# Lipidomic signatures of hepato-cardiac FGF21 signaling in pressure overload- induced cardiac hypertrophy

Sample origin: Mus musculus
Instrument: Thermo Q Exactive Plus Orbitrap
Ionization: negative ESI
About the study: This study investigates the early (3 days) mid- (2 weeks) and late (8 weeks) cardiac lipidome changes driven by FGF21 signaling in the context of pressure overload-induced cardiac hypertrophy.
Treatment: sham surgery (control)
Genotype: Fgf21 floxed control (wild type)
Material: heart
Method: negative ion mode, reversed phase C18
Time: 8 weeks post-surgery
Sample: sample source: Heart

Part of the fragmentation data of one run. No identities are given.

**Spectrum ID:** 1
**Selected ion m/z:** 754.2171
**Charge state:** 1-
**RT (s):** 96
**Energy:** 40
m/z (Th)	rel. int.
166.8557	90
238.7344	68
297.7359	78
316.9124	100
//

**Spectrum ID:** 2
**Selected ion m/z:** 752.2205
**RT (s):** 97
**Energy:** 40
m/z (Th)	rel. int.
57.6679	90
71.0199	93
123.2934	83
127.7049	86
177.3961	88
191.3692	94
377.3438	100
750.0100	98
//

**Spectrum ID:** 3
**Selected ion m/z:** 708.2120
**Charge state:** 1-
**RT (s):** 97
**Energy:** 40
m/z (Th)	rel. int.
238.1583	100
290.0139	89
311.7565	98
415.6813	94
//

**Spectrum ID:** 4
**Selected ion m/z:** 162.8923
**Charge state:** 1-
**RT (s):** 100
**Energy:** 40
m/z (Th)	rel. int.
61.9866	1
91.0175	1
92.9943	6
94.9923	1
116.9193	2
116.9269	1
118.9227	2
118.9914	2
119.0490	1
142.9243	1
142.9922	3
145.8897	7
162.8925	100
//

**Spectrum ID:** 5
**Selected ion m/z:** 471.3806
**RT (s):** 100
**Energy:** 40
m/z (Th)	rel. int.
97.0644	18
102.0546	100
111.0805	13
125.0961	62
187.0972	20
227.2025	40
261.1342	19
263.2557	16
367.3746	15
//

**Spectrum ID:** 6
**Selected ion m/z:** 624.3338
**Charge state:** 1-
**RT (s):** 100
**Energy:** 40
m/z (Th)	rel. int.
66.9723	6
115.0833	7
133.0892	7
137.1348	6
137.9480	8
138.0188	18
149.0963	69
258.2454	6
300.1229	31
311.2023	24
624.3339	100
//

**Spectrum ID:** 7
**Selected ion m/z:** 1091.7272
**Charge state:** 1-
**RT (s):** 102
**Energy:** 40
m/z (Th)	rel. int.
78.9575	14
224.0703	6
283.2643	83
508.3406	100
568.3621	6
//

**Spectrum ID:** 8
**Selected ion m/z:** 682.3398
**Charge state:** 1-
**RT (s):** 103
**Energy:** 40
m/z (Th)	rel. int.
115.9194	100
130.9825	5
158.9747	35
//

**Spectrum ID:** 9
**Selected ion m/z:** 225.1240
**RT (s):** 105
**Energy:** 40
m/z (Th)	rel. int.
61.9868	100
68.9944	5
92.9943	6
111.0054	7
148.8995	44
163.8867	27
164.8947	59
182.1180	16
192.8899	14
204.9894	18
225.1243	38
//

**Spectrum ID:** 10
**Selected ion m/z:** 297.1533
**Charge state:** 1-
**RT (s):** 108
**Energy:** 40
m/z (Th)	rel. int.
115.9193	3
183.0114	57
184.0192	4
197.0267	5
216.0095	4
256.9835	3
297.1529	100
//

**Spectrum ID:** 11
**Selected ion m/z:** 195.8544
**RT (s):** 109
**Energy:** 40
m/z (Th)	rel. int.
61.9869	100
163.8887	5
195.8536	5
//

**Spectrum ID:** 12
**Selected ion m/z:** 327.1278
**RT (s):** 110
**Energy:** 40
m/z (Th)	rel. int.
99.9244	52
115.9194	28
116.9272	100
327.1281	60
//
